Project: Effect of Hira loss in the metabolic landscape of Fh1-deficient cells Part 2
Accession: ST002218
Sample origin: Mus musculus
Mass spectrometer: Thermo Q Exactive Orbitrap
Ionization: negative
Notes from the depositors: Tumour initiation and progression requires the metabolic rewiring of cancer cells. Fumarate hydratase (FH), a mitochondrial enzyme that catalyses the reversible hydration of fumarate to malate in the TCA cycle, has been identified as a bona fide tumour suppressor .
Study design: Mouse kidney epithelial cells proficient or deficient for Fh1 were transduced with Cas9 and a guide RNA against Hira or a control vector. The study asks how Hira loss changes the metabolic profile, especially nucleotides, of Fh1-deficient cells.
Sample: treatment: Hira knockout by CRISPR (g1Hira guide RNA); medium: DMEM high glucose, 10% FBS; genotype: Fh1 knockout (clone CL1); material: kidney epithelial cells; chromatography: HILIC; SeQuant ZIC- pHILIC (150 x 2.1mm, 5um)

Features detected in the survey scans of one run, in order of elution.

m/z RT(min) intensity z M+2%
412.883 13.18 5.6e5 - -
314.906 13.18 5.6e5 - -
141.092 13.18 1.9e5 - -
504.011 13.18 1.2e5 - -
610.800 13.18 9.7e4 - -
166.975 13.20 1.3e5 - -
402.011 13.23 1.0e6 1 -
73.029 13.23 6.2e5 - -
194.928 13.23 1.7e5 - -
630.819 13.23 1.1e5 - -
499.988 13.23 1.1e5 - -
87.009 13.25 5.0e5 - -
178.884 13.25 2.7e5 - -
338.067 13.25 2.2e5 - -
380.940 13.25 1.9e5 - -
282.963 13.27 1.2e6 1 -
284.911 13.27 4.4e5 1 -
370.979 13.29 6.7e5 1 -
197.895 13.29 2.6e5 - -
551.937 13.29 1.4e5 - -
120.046 13.29 1.2e5 - -
218.013 13.31 5.7e5 - -
355.983 13.31 3.7e5 - -
289.068 13.31 2.9e5 - -
387.046 13.31 1.3e5 - -
107.050 13.31 1.3e5 - -
192.034 13.31 9.3e4 - -
191.020 13.33 1.0e6 1 -
334.001 13.33 6.2e5 1 -
422.017 13.33 5.1e5 - -
98.967 13.33 3.0e5 - -
333.991 13.33 2.5e5 - -
453.960 13.33 1.9e5 - -
258.006 13.33 1.7e5 - -
431.978 13.33 1.6e5 - -
148.991 13.33 1.4e5 - -
120.013 13.33 1.2e5 - -
709.123 13.35 5.8e5 1 11
633.128 13.35 1.4e5 - -
219.167 13.35 1.1e5 - -
306.067 13.37 1.5e5 - -
293.534 13.37 1.5e5 - -
807.100 13.37 1.2e5 - -
744.085 13.39 1.1e6 1 7
588.075 13.39 1.1e6 1 5
371.538 13.39 1.1e6 2 -
117.019 13.39 8.9e5 - -
145.062 13.39 6.3e5 - -
146.046 13.39 2.7e5 - -
244.059 13.39 1.7e5 - -
194.900 13.39 1.3e5 - -
731.104 13.39 1.1e5 - -
71.014 13.39 1.1e5 - -
275.088 13.42 2.4e5 - -
140.966 13.42 1.2e5 - -
842.062 13.42 1.1e5 - -
434.865 13.42 1.0e5 - -
554.123 13.44 3.3e5 1 -
353.004 13.44 3.1e5 - -
186.965 13.44 2.3e5 - -
532.842 13.44 1.3e5 - -
336.888 13.44 1.1e5 - -
115.004 13.46 3.8e5 - -
185.082 13.46 1.7e5 - -
352.968 13.48 7.3e5 - -
98.956 13.48 7.1e5 - -
264.951 13.48 5.2e5 - -
338.979 13.48 1.3e5 - -
359.050 13.48 1.3e5 - -
306.953 13.48 1.2e5 - -
362.929 13.48 1.2e5 - -
324.919 13.48 1.0e5 - -
148.964 13.50 2.1e5 - -
219.164 13.50 1.2e5 - -
246.941 13.50 1.0e5 - -
465.982 13.50 9.9e4 - -
244.952 13.50 9.8e4 - -
266.900 13.52 1.2e6 - -
73.029 13.52 6.2e5 - -
359.040 13.52 2.1e5 - -
267.900 13.52 1.5e5 - -
247.057 13.54 6.4e5 1 -
85.030 13.54 5.4e5 - -
345.025 13.54 1.6e5 - -
93.019 13.54 1.3e5 - -
406.015 13.54 1.0e5 - -
336.878 13.54 9.7e4 - -
336.868 13.54 9.4e4 - -
216.909 13.56 1.2e6 - -
129.092 13.56 1.2e6 - -
97.959 13.56 2.9e5 - -
176.917 13.56 2.3e5 - -
404.043 13.56 1.7e5 - -
118.942 13.56 1.7e5 - -
314.886 13.56 1.5e5 - -
336.859 13.56 1.5e5 - -
218.905 13.56 1.3e5 - -
314.877 13.56 1.3e5 - -
138.020 13.58 8.9e5 - -
216.919 13.58 4.6e5 - -
314.896 13.58 3.7e5 - -
195.927 13.58 3.1e5 - -
308.048 13.58 2.7e5 - -
96.963 13.58 2.1e5 - -
219.186 13.58 1.2e5 - -
229.047 13.58 1.1e5 - -
223.134 13.58 1.0e5 - -
96.951 13.58 9.5e4 - -
96.973 13.58 9.3e4 - -
89.024 13.60 1.2e6 - -
129.019 13.60 9.5e5 1 -
196.885 13.60 3.6e5 - -
80.965 13.60 3.2e5 - -
174.937 13.60 1.9e5 - -
254.904 13.60 1.6e5 - -
412.871 13.60 1.2e5 - -
292.914 13.63 1.7e5 - -
88.988 13.69 3.1e5 - -
118.051 13.69 2.9e5 - -
284.911 13.71 2.0e5 - -
244.997 13.71 1.6e5 - -
722.878 13.71 1.1e5 - -
84.009 13.73 7.1e5 1 -
580.939 13.73 7.1e5 1 -
504.929 13.73 6.6e5 1 19
602.923 13.73 6.1e5 - -
293.045 13.73 2.7e5 - -
678.916 13.73 1.0e5 - -
493.946 13.73 1.0e5 - -
388.935 13.73 9.1e4 - -
154.966 13.75 7.7e5 - -
402.995 13.75 5.0e5 1 -
251.962 13.75 3.0e5 2 -
290.968 13.75 2.5e5 - -
504.945 13.75 2.2e5 - -
700.893 13.75 2.1e5 - -
372.985 13.75 1.2e5 - -
78.959 13.77 7.9e5 - -
275.018 13.77 3.1e5 - -
539.996 13.77 1.3e5 - -
859.291 13.80 2.1e5 1 -
604.071 13.84 5.0e5 1 -
78.959 13.86 7.8e5 - -
859.792 13.86 1.5e5 - -
282.962 13.86 1.4e5 - -
288.987 13.86 1.2e5 - -
191.010 13.86 9.2e4 - -
98.025 13.88 7.5e5 - -
252.018 13.90 4.0e5 - -
412.883 13.92 2.6e5 - -
292.924 13.94 6.5e5 - -
314.906 13.99 4.3e5 - -
254.913 13.99 2.4e5 - -
434.865 13.99 1.3e5 - -
334.880 13.99 1.2e5 - -
115.040 14.01 4.5e5 - -
579.955 14.05 2.1e5 - -
370.021 14.05 2.1e5 - -
404.055 14.05 1.1e5 - -
73.030 14.07 6.2e5 - -
102.064 14.07 4.8e5 - -
560.045 14.07 3.9e5 1 -
601.937 14.07 1.3e5 - -
484.049 14.07 1.2e5 - -
89.024 14.09 1.1e6 - -
503.945 14.09 1.3e5 - -
582.027 14.09 1.1e5 - -
85.030 14.11 4.3e5 - -
111.009 14.13 8.5e5 1 -
444.070 14.13 4.6e5 1 -
118.051 14.13 3.1e5 - -
640.025 14.13 1.9e5 - -
188.545 14.13 1.7e5 - -
618.042 14.13 1.2e5 - -
89.025 14.15 1.2e6 - -
210.540 14.15 8.1e5 2 -
520.066 14.15 6.6e5 1 -
542.048 14.15 3.7e5 1 -
251.470 14.15 1.6e5 - -
152.535 14.15 1.2e5 - -
845.184 14.15 1.0e5 - -
87.009 14.17 5.0e5 - -
173.009 14.17 4.4e5 - -
127.040 14.17 1.0e5 - -
738.001 14.17 1.0e5 - -
144.067 14.19 1.1e5 - -
194.906 14.22 1.1e6 - -
134.895 14.22 9.5e5 - -
153.067 14.22 4.8e5 1 -
178.884 14.22 4.2e5 - -
197.895 14.22 3.6e5 - -
115.004 14.22 2.9e5 - -
117.929 14.22 2.5e5 - -
194.900 14.22 1.7e5 - -
178.844 14.22 1.7e5 - -
180.842 14.22 1.5e5 - -
195.906 14.22 1.2e5 - -
119.071 14.22 9.8e4 - -
85.030 14.24 4.5e5 1 -
98.967 14.24 2.9e5 - -
